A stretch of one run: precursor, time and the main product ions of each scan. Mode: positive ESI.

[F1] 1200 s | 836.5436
67.977 (6), 170.937 (7), 184.073 (8), 200.090 (6), 211.901 (72), 211.920 (39), 211.934 (100), 211.945 (86), 211.959 (11), 356.357 (6), 377.212 (7), 547.471 (31), 651.533 (11), 824.104 (7)

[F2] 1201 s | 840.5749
77.882 (2), 84.056 (2), 229.915 (2), 423.251 (2), 446.236 (2), 526.556 (2), 528.778 (17), 536.459 (2), 546.788 (100), 626.754 (12), 644.764 (27), 689.079 (2), 712.592 (9), 781.301 (2)

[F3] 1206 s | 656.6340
110.975 (4), 140.837 (4), 174.052 (3), 211.890 (5), 211.902 (4), 211.930 (62), 211.943 (57), 383.316 (26), 411.347 (76), 439.378 (100), 467.410 (91), 529.806 (4), 639.531 (4)

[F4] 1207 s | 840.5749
72.090 (2), 112.017 (2), 159.122 (2), 256.323 (2), 298.353 (2), 336.932 (2), 528.776 (19), 546.740 (3), 546.788 (100), 608.745 (2), 626.753 (9), 644.764 (23), 712.571 (7), 829.970 (2)

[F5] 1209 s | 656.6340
383.316 (62), 411.346 (25), 439.378 (30), 439.410 (1), 467.410 (100), 495.441 (2)

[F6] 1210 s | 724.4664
55.045 (3), 80.065 (3), 112.941 (4), 143.050 (4), 211.906 (4), 211.920 (16), 211.937 (100), 228.964 (4), 455.735 (4), 475.433 (5), 567.308 (5), 589.171 (5)

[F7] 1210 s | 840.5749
88.036 (2), 266.089 (2), 497.932 (2), 509.664 (2), 528.778 (20), 546.789 (100), 608.743 (5), 626.754 (12), 644.764 (22), 712.578 (8), 790.589 (3)

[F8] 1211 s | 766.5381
84.046 (4), 211.878 (4), 211.889 (5), 211.911 (18), 211.937 (100), 277.025 (4), 278.952 (4), 333.328 (5), 670.276 (4)

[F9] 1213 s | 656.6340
383.316 (77), 411.347 (9), 439.378 (12), 467.409 (100), 495.441 (10)

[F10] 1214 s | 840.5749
62.085 (2), 88.116 (2), 175.199 (2), 449.856 (2), 469.975 (2), 524.805 (2), 528.778 (17), 530.388 (2), 546.789 (100), 608.744 (4), 616.286 (2), 626.754 (11), 644.766 (22), 712.562 (8)

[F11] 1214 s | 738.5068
67.052 (5), 74.097 (10), 97.855 (5), 102.130 (4), 112.940 (5), 211.885 (6), 211.909 (28), 211.935 (100), 211.947 (44), 239.971 (5), 285.068 (4), 424.795 (5), 495.098 (5)

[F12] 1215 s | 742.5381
171.106 (2), 218.225 (2), 231.189 (2), 367.729 (2), 506.792 (3), 510.767 (12), 518.398 (2), 528.778 (67), 528.822 (3), 546.788 (100), 608.744 (5), 626.755 (4), 644.495 (2), 712.528 (4)

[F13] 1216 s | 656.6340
355.285 (5), 383.316 (95), 393.352 (1), 411.347 (7), 439.378 (16), 467.409 (100), 495.441 (26)

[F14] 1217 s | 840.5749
78.079 (2), 88.935 (2), 192.018 (2), 436.782 (2), 528.778 (20), 546.789 (100), 575.706 (2), 576.351 (2), 594.298 (2), 608.741 (3), 626.753 (10), 644.766 (22), 711.967 (4), 808.239 (2)

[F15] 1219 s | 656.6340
70.063 (2), 250.129 (3), 355.284 (28), 382.193 (3), 383.315 (100), 411.346 (4), 439.378 (18), 467.410 (91), 495.440 (46), 531.149 (2)

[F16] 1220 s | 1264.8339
95.108 (4), 128.127 (4), 211.883 (6), 211.914 (18), 211.918 (18), 211.936 (100), 480.842 (20), 491.409 (5), 500.048 (5), 505.422 (5), 530.457 (4), 741.528 (4), 774.405 (5), 1248.191 (5)

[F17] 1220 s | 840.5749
208.263 (2), 397.990 (2), 411.041 (2), 461.810 (2), 524.804 (2), 528.777 (21), 536.160 (2), 546.788 (100), 548.258 (2), 608.743 (3), 626.753 (11), 644.766 (24), 712.029 (8)

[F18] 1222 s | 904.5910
80.907 (5), 121.088 (4), 126.146 (4), 177.135 (4), 211.887 (6), 211.911 (22), 211.919 (19), 211.937 (100), 211.948 (29), 223.903 (4), 245.235 (4), 350.662 (4), 426.360 (4)

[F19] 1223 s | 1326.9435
135.990 (4), 185.211 (5), 187.026 (5), 211.887 (6), 211.911 (24), 211.918 (19), 211.938 (100), 211.949 (31), 246.101 (4), 371.713 (5), 408.259 (4), 488.657 (4), 1282.239 (5), 1305.656 (5)

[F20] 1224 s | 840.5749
104.960 (2), 152.091 (2), 292.089 (2), 420.401 (2), 510.762 (2), 528.777 (20), 529.982 (2), 546.788 (100), 598.301 (2), 608.748 (2), 626.753 (12), 644.763 (24), 712.630 (8), 744.399 (2)

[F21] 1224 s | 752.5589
142.141 (5), 146.005 (4), 174.805 (5), 189.770 (4), 195.970 (5), 211.899 (27), 211.919 (22), 211.925 (36), 211.937 (100), 211.949 (25), 262.907 (89), 310.272 (5), 360.883 (57), 691.797 (4)

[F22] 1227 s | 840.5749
75.985 (3), 102.085 (2), 119.978 (2), 161.011 (2), 179.789 (2), 336.694 (2), 367.099 (2), 528.777 (24), 546.788 (100), 608.742 (3), 626.753 (15), 644.765 (26), 712.551 (4), 712.612 (3)

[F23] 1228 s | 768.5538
72.914 (4), 189.192 (4), 376.851 (4), 465.415 (4), 467.373 (100), 486.464 (6), 494.132 (4), 494.408 (4), 495.405 (71), 579.535 (56), 712.608 (7)

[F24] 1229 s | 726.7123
67.966 (5), 70.998 (6), 199.792 (6), 211.895 (7), 211.931 (100), 211.944 (66), 267.761 (6), 312.981 (6), 316.924 (5), 399.325 (11), 427.320 (12)

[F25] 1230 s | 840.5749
211.891 (2), 211.899 (2), 211.929 (17), 211.942 (40), 233.734 (2), 335.906 (2), 441.709 (2), 528.776 (19), 546.788 (100), 586.345 (2), 608.746 (4), 617.082 (2), 626.753 (13), 644.764 (24)

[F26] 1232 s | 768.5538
64.079 (4), 82.914 (5), 84.008 (5), 274.007 (5), 390.234 (5), 453.311 (5), 457.139 (5), 467.373 (100), 495.404 (98), 579.534 (53), 712.768 (19)

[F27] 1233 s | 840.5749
225.093 (2), 256.191 (2), 296.088 (2), 447.151 (2), 521.721 (2), 524.804 (2), 528.778 (17), 546.788 (100), 608.743 (4), 626.752 (13), 644.764 (30), 712.572 (3)

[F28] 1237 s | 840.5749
75.958 (2), 81.090 (2), 155.837 (2), 305.190 (2), 528.777 (18), 546.788 (100), 606.341 (2), 626.753 (12), 644.765 (27), 671.081 (2), 712.594 (7), 722.871 (2), 771.975 (2), 819.364 (2)

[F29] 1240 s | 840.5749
65.058 (2), 74.926 (2), 185.068 (2), 188.049 (2), 528.777 (20), 546.788 (100), 608.742 (2), 626.752 (11), 644.764 (21), 712.557 (4), 712.624 (5), 734.521 (2), 815.193 (2)

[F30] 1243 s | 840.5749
79.021 (1), 226.044 (2), 260.904 (2), 480.384 (2), 528.778 (19), 546.789 (100), 608.743 (2), 626.754 (10), 644.767 (28), 712.081 (6), 804.112 (2)

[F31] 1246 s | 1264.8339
96.974 (5), 106.885 (5), 132.876 (6), 211.884 (4), 211.896 (4), 211.930 (61), 211.942 (100), 520.152 (7), 566.668 (5), 705.749 (5), 740.377 (5), 769.002 (6), 1011.277 (5), 1028.655 (5)

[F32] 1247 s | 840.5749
83.989 (2), 98.853 (2), 247.017 (2), 310.074 (2), 505.896 (2), 528.777 (28), 546.788 (100), 574.641 (2), 608.745 (8), 626.753 (11), 644.764 (22), 657.634 (2), 711.990 (7), 781.624 (3)

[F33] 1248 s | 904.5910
86.910 (4), 211.890 (10), 211.893 (13), 211.914 (24), 211.919 (24), 211.938 (100), 211.949 (30), 437.190 (4), 499.822 (5), 580.584 (4), 686.908 (5), 809.517 (5)

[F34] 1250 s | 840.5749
109.952 (2), 142.948 (11), 350.358 (2), 362.654 (2), 528.778 (23), 546.788 (100), 608.743 (4), 626.755 (11), 644.766 (26), 657.300 (2), 712.602 (5), 720.650 (4), 781.626 (4), 790.462 (3)

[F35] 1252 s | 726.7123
104.976 (6), 115.858 (6), 173.096 (6), 176.038 (6), 298.065 (6), 308.140 (6), 333.339 (6), 386.276 (6), 393.313 (43), 409.310 (100), 425.304 (9), 427.322 (10), 713.257 (13), 722.895 (7)

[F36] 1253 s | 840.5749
59.976 (2), 142.948 (9), 334.955 (2), 503.036 (2), 524.809 (3), 528.777 (23), 546.788 (100), 590.728 (3), 608.745 (4), 626.754 (10), 644.764 (25), 712.612 (4), 720.645 (13), 781.622 (2)

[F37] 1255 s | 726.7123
211.901 (28), 211.909 (30), 211.932 (100), 211.944 (82), 365.322 (6), 393.316 (18), 409.310 (26), 410.116 (6), 427.321 (8), 427.969 (5), 483.811 (5), 515.547 (6), 532.963 (6), 636.791 (6)

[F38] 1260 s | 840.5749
154.856 (2), 351.961 (2), 361.987 (3), 455.797 (2), 528.778 (25), 533.698 (2), 546.788 (100), 608.742 (7), 618.409 (2), 626.753 (11), 630.873 (2), 644.765 (22), 689.414 (2), 712.560 (6)

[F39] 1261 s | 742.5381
54.073 (2), 67.947 (2), 71.074 (2), 141.831 (2), 211.880 (2), 211.929 (22), 211.941 (32), 510.765 (3), 528.778 (67), 546.788 (100), 577.518 (26), 608.742 (3), 626.755 (5)

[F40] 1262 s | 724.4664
55.996 (4), 82.077 (5), 84.898 (4), 181.965 (4), 211.883 (5), 211.914 (18), 211.927 (13), 211.937 (100), 349.878 (4), 570.579 (4), 640.072 (4), 689.990 (4)

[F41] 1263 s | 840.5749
83.887 (2), 114.911 (2), 168.091 (2), 226.845 (2), 528.778 (20), 546.788 (100), 608.747 (6), 626.342 (2), 626.758 (14), 644.764 (18), 712.537 (4), 712.599 (3), 737.028 (2)

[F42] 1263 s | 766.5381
56.931 (5), 58.039 (5), 74.032 (6), 83.874 (5), 176.173 (6), 211.884 (9), 211.910 (30), 211.932 (100), 211.944 (73), 410.121 (6), 524.266 (6), 546.362 (6), 705.581 (6), 764.506 (6)

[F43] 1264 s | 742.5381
83.948 (2), 177.164 (2), 256.841 (2), 342.216 (2), 510.767 (9), 528.778 (65), 546.788 (100), 577.518 (22), 608.743 (8), 626.753 (3), 679.992 (2), 708.092 (2), 712.818 (7)

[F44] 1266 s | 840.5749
301.022 (2), 364.266 (2), 439.341 (8), 465.355 (3), 493.422 (2), 521.458 (3), 528.778 (22), 531.885 (2), 546.789 (100), 608.741 (2), 626.751 (9), 644.766 (26), 712.565 (7)

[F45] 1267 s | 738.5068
111.067 (5), 171.990 (5), 175.989 (5), 211.876 (5), 211.904 (30), 211.930 (56), 211.942 (100), 230.801 (5), 353.659 (6), 385.345 (5), 388.737 (5), 431.418 (5), 558.383 (5), 727.111 (6)

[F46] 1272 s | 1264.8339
142.178 (4), 147.177 (3), 150.040 (4), 154.975 (4), 173.128 (4), 176.110 (4), 211.904 (5), 211.936 (100), 211.948 (14), 275.755 (4), 480.843 (4), 778.321 (4), 886.940 (5)

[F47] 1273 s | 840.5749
173.117 (3), 411.309 (4), 437.362 (3), 439.341 (4), 465.357 (5), 481.351 (3), 521.456 (13), 528.777 (21), 546.788 (100), 608.744 (5), 626.754 (13), 644.766 (27), 711.979 (3), 712.042 (4)

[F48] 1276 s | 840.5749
129.918 (2), 135.897 (2), 168.901 (2), 177.058 (2), 291.230 (2), 439.343 (3), 521.456 (4), 528.777 (14), 546.788 (100), 608.744 (4), 626.753 (13), 644.764 (24), 682.225 (3), 712.546 (5)

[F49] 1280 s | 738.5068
66.019 (19), 246.229 (23), 321.357 (24), 368.016 (23), 390.335 (21), 392.171 (21), 432.445 (25), 456.092 (24), 466.396 (81), 467.401 (100), 553.584 (24), 677.032 (22), 711.971 (93)

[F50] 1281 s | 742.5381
108.882 (4), 235.991 (4), 237.130 (5), 279.114 (4), 317.195 (4), 487.373 (5), 488.379 (7), 510.767 (9), 528.778 (68), 546.788 (100), 608.743 (6), 626.754 (6), 643.493 (4), 712.623 (13)

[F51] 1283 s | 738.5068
155.143 (3), 156.146 (2), 237.221 (3), 238.225 (3), 465.394 (35), 466.397 (100), 467.400 (97), 494.429 (1), 547.472 (6), 548.476 (25), 549.479 (46)

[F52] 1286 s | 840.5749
95.086 (5), 161.066 (4), 439.343 (5), 465.358 (5), 467.374 (5), 481.351 (7), 493.425 (6), 521.454 (28), 528.778 (21), 546.789 (100), 608.747 (5), 626.753 (9), 644.764 (18), 712.608 (15)

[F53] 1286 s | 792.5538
74.061 (16), 74.097 (100), 100.112 (3), 211.889 (22), 211.904 (48), 211.915 (14), 211.924 (11), 211.933 (13), 211.942 (12), 211.951 (5), 211.960 (3), 237.175 (3), 509.523 (4), 521.369 (3)

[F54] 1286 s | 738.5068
155.143 (3), 237.221 (3), 238.225 (3), 438.365 (2), 439.369 (2), 465.394 (33), 466.397 (100), 467.400 (99), 494.428 (2), 495.431 (2), 547.471 (5), 548.475 (24), 549.478 (43), 577.509 (2)

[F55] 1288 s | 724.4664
68.071 (6), 91.918 (6), 211.869 (6), 211.881 (14), 211.894 (100), 211.909 (41), 211.921 (36), 211.931 (48), 211.940 (45), 211.949 (21), 355.143 (6), 511.239 (6), 565.701 (6), 715.202 (6)

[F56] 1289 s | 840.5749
152.956 (3), 264.137 (2), 324.996 (2), 372.879 (3), 439.342 (3), 511.691 (3), 521.455 (3), 528.777 (17), 546.788 (100), 608.744 (4), 626.754 (14), 644.765 (26), 712.622 (5), 758.566 (2)

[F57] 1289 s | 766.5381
71.031 (7), 74.097 (54), 157.955 (5), 211.874 (6), 211.886 (13), 211.902 (100), 211.916 (25), 211.929 (42), 211.938 (53), 211.948 (32), 262.945 (5), 373.857 (6), 574.287 (6), 664.198 (6)

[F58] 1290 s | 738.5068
155.143 (3), 237.222 (3), 393.316 (6), 438.367 (2), 439.368 (1), 465.394 (35), 466.397 (100), 467.400 (99), 495.432 (3), 547.471 (5), 548.475 (22), 549.479 (43), 577.509 (3), 712.812 (1)

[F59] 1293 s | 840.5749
528.779 (22), 546.789 (100), 588.923 (3), 626.755 (5), 644.766 (23), 712.578 (6)

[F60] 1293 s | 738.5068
211.901 (14), 211.920 (8), 211.925 (10), 211.936 (31), 211.948 (11), 393.315 (22), 464.382 (23), 465.392 (47), 466.397 (100), 467.400 (87), 548.473 (14), 549.479 (34), 550.491 (7), 551.495 (20)

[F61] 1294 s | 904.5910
210.999 (5), 233.944 (4), 315.114 (4), 416.004 (5), 545.455 (17), 547.473 (38), 549.489 (6), 573.488 (100), 575.504 (8), 615.366 (5), 645.046 (4), 712.621 (17), 730.878 (4), 827.709 (19)

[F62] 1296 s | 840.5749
76.052 (2), 106.983 (2), 161.149 (2), 188.122 (3), 221.886 (2), 339.242 (3), 528.777 (18), 546.789 (100), 626.752 (12), 644.768 (24), 711.762 (10)

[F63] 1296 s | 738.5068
74.097 (5), 393.315 (28), 463.379 (14), 464.381 (34), 465.389 (53), 466.397 (100), 467.400 (98), 548.474 (7), 549.480 (29), 550.490 (17), 551.495 (32), 573.327 (4), 711.697 (14), 731.358 (5)

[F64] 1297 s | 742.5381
355.950 (1), 426.829 (6), 448.812 (2), 487.377 (2), 488.378 (3), 489.086 (1), 510.769 (5), 528.778 (60), 546.788 (100), 590.732 (2), 608.743 (3), 626.755 (7), 644.766 (3), 712.660 (5)

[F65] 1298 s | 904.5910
133.874 (6), 142.948 (10), 229.033 (6), 348.039 (7), 351.153 (6), 391.281 (6), 545.456 (13), 547.472 (39), 571.473 (9), 573.487 (100), 575.502 (13), 708.783 (9), 712.378 (13), 827.704 (12)

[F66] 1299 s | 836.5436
67.931 (6), 142.948 (11), 184.073 (6), 192.130 (5), 217.195 (7), 235.205 (6), 274.744 (6), 545.456 (29), 547.471 (28), 549.488 (100), 563.467 (42), 565.482 (31), 573.484 (9), 712.055 (13)

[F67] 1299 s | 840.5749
62.890 (2), 64.068 (2), 87.961 (2), 142.948 (5), 366.191 (2), 484.072 (2), 528.777 (19), 546.789 (100), 626.753 (9), 638.650 (2), 644.766 (26), 711.965 (5), 712.028 (3), 820.512 (3)

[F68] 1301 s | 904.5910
72.969 (5), 81.030 (7), 120.121 (5), 142.948 (6), 211.901 (13), 211.933 (100), 211.945 (84), 278.055 (5), 290.930 (7), 515.195 (6), 526.407 (6), 531.909 (7), 547.473 (11), 573.486 (57)

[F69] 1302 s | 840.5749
101.071 (3), 103.019 (2), 120.895 (2), 461.026 (2), 528.775 (16), 546.788 (100), 618.060 (3), 626.753 (12), 644.765 (27), 712.580 (3), 712.643 (5), 713.133 (2)

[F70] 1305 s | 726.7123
453.390 (7), 454.396 (7), 455.400 (21), 466.394 (12), 467.401 (9), 537.475 (7), 590.751 (7), 619.747 (8), 628.746 (11), 668.731 (6), 680.722 (19), 708.683 (22), 713.255 (19), 726.705 (100)

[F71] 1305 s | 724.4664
155.143 (3), 184.982 (2), 321.306 (2), 436.920 (2), 451.378 (41), 453.359 (4), 453.394 (100), 465.394 (85), 467.410 (30), 479.409 (16), 535.429 (4), 535.472 (69), 549.486 (3), 713.268 (4)

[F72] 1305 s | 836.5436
59.940 (5), 73.936 (5), 78.914 (5), 211.908 (26), 211.933 (100), 211.946 (68), 303.034 (5), 549.487 (12), 563.465 (8), 565.483 (5), 736.048 (5)

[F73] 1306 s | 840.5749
142.948 (3), 154.831 (3), 178.203 (3), 202.155 (2), 285.354 (2), 292.945 (2), 488.473 (2), 528.778 (23), 546.788 (100), 549.487 (13), 551.504 (3), 626.753 (9), 644.765 (27), 712.545 (9)

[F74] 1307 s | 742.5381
93.977 (2), 143.867 (2), 211.069 (2), 320.812 (2), 448.809 (3), 510.769 (4), 528.778 (71), 546.789 (100), 608.746 (7), 626.751 (2), 644.763 (3), 712.627 (8)

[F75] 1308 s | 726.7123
71.009 (6), 104.962 (5), 211.934 (100), 211.946 (42), 298.721 (5), 377.319 (18), 453.387 (6), 454.397 (19), 466.398 (8), 467.400 (7), 536.473 (8), 537.477 (6), 650.716 (6), 680.720 (25)

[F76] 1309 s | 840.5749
108.076 (3), 121.075 (3), 211.916 (3), 211.919 (3), 211.928 (11), 211.940 (63), 228.272 (3), 512.014 (2), 528.780 (18), 546.789 (100), 549.487 (5), 608.744 (5), 626.752 (11), 644.765 (32)

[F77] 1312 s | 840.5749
63.898 (3), 70.056 (3), 74.955 (3), 81.906 (3), 231.855 (4), 233.869 (4), 425.811 (4), 528.778 (36), 546.789 (100), 612.475 (3), 626.752 (6), 644.766 (27), 712.543 (6), 712.606 (4)

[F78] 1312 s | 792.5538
80.870 (5), 172.132 (6), 203.941 (5), 204.882 (5), 211.885 (21), 211.906 (51), 211.929 (47), 211.940 (100), 211.952 (29), 231.838 (5), 349.058 (6), 584.543 (6), 613.744 (6), 765.084 (6)

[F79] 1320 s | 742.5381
467.401 (7), 468.404 (15), 469.413 (14), 470.419 (18), 471.420 (6), 495.430 (5), 510.770 (7), 528.778 (54), 546.788 (100), 551.495 (4), 552.497 (6), 553.501 (6), 712.498 (14), 724.710 (32)

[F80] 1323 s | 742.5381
466.397 (24), 467.401 (72), 468.405 (100), 469.413 (86), 470.419 (82), 471.423 (51), 497.439 (8), 528.778 (43), 546.790 (55), 550.490 (11), 551.493 (32), 552.496 (65), 553.502 (39), 712.680 (22)

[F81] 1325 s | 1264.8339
88.994 (5), 174.865 (6), 211.893 (100), 211.907 (49), 211.916 (24), 211.924 (18), 211.933 (18), 211.941 (10), 211.949 (10), 240.836 (5), 358.918 (5), 812.231 (5), 931.708 (5), 1186.979 (6)

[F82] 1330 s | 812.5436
184.073 (10), 199.201 (5), 211.876 (6), 211.897 (100), 211.911 (25), 211.920 (23), 211.929 (23), 211.938 (19), 211.946 (18), 211.955 (8), 218.951 (5), 700.277 (6), 730.701 (5), 744.620 (17)

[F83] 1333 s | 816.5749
184.073 (9), 237.221 (5), 261.222 (4), 311.258 (4), 493.425 (8), 517.426 (8), 519.441 (17), 521.456 (25), 534.488 (10), 545.456 (100), 547.472 (30), 571.472 (21), 573.488 (18), 599.506 (6)

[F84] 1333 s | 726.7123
211.890 (20), 211.905 (33), 211.916 (11), 211.926 (10), 211.935 (11), 211.944 (9), 211.952 (4), 377.320 (100), 395.330 (9), 453.395 (24), 467.410 (28), 481.425 (14), 509.456 (4), 537.487 (12)

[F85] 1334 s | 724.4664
58.085 (4), 61.050 (4), 114.930 (5), 155.849 (4), 190.884 (4), 310.310 (5), 378.324 (16), 379.327 (7), 610.980 (4), 689.472 (5), 706.706 (100), 713.527 (6), 713.589 (9)

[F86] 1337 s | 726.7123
377.320 (13), 379.334 (1), 439.379 (5), 453.394 (100), 467.409 (99), 481.424 (17), 509.456 (6), 523.471 (2), 537.487 (43), 537.534 (1), 691.651 (4), 713.237 (3), 726.715 (3)

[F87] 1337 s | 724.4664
60.013 (4), 64.883 (3), 84.946 (4), 98.960 (3), 147.993 (3), 311.258 (67), 339.289 (59), 425.399 (69), 452.410 (4), 453.430 (60), 483.582 (3), 689.643 (100), 706.706 (21), 713.289 (4)

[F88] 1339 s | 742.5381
125.976 (4), 211.878 (6), 211.888 (21), 211.903 (100), 211.915 (19), 211.926 (20), 211.935 (30), 211.944 (23), 211.953 (13), 418.698 (4), 454.716 (5), 528.778 (21), 546.789 (51), 682.726 (4)

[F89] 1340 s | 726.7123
311.258 (19), 312.261 (21), 313.265 (8), 340.293 (7), 367.336 (6), 377.320 (8), 453.394 (100), 453.428 (6), 454.434 (22), 455.436 (19), 467.409 (87), 481.424 (11), 537.488 (42), 691.651 (86)

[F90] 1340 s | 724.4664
97.102 (2), 211.886 (2), 211.900 (10), 211.913 (2), 211.924 (3), 211.933 (3), 211.942 (3), 211.951 (1), 237.221 (2), 311.258 (83), 339.289 (19), 425.399 (16), 453.430 (74), 689.644 (100)

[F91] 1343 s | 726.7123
311.258 (24), 312.261 (25), 313.264 (13), 375.305 (8), 377.320 (12), 379.336 (18), 453.394 (42), 453.429 (12), 454.435 (31), 455.437 (26), 467.410 (41), 537.488 (23), 691.651 (100), 713.158 (5)

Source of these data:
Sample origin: Saccharomyces cerevisiae
MS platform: Q Exactive
Material: yeast lipid extract spiked with target lipid standards
Method: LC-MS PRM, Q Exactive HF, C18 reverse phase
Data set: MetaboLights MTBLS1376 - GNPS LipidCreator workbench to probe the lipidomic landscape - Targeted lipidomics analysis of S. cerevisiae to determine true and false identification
